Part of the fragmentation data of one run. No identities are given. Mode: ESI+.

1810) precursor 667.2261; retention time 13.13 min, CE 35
strong (>30%): 324.0656 324.9355
medium (5-30%): 259.0464 288.9025 290.1535 325.9805 451.0869 487.0985 648.2995 650.1590

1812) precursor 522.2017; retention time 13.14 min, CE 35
strong (>30%): 324.9739 342.6951
medium (5-30%): 289.1898 307.1707 324.3398 486.3796 487.1340 503.5516 504.6993
weak (<5%): 162.8424

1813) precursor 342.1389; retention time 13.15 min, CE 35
strong (>30%): 288.8123 325.0522
medium (5-30%): 144.9667 163.0189 180.0562 324.3777
weak (<5%): 223.1830 271.2054 287.3211 327.2018

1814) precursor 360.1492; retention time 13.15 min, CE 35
strong (>30%): 211.2614 232.1714 305.9809 319.0294 324.9613 343.0581 346.8036
medium (5-30%): 180.7779 199.1451

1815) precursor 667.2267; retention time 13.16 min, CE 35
strong (>30%): 271.3057 325.0007 325.8967 486.7015 648.6078 649.5366
medium (5-30%): 463.1982 537.1191

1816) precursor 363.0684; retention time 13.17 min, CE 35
strong (>30%): 200.9907 282.1341 327.2120 345.1224
medium (5-30%): 123.0105 163.1131 200.2466 217.1954 285.1149 347.9855

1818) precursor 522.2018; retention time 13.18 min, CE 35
strong (>30%): 324.6597 342.8848 486.7654 504.5239
medium (5-30%): 241.2506 258.8967 287.7279 288.9473 341.7875 353.0466

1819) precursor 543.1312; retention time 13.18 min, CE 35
strong (>30%): 381.0963
medium (5-30%): 363.1407

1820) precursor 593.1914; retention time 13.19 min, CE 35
strong (>30%): 284.9491 308.8667 443.0231 460.8761
medium (5-30%): 311.1172 405.2958 440.4837 441.0984 460.1789 575.2620

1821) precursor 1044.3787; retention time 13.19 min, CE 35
strong (>30%): 765.8728

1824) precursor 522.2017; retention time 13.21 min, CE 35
strong (>30%): 325.0270 343.0618 486.8469 504.5961
medium (5-30%): 289.0175 360.2120 501.8080 505.3465
weak (<5%): 162.9075 269.1852

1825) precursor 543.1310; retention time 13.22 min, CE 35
strong (>30%): 381.1689
medium (5-30%): 363.1238

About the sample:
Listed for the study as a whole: Petroselinum crispum, blank sample
Mass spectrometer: LTQ-FT (Thermo Fisher Scientific)
Sample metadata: cultivar: Paramount; treatment: greenhouse grown; organism: Petroselinum crispum
Title: LC-MS analysis of parsley
Accession: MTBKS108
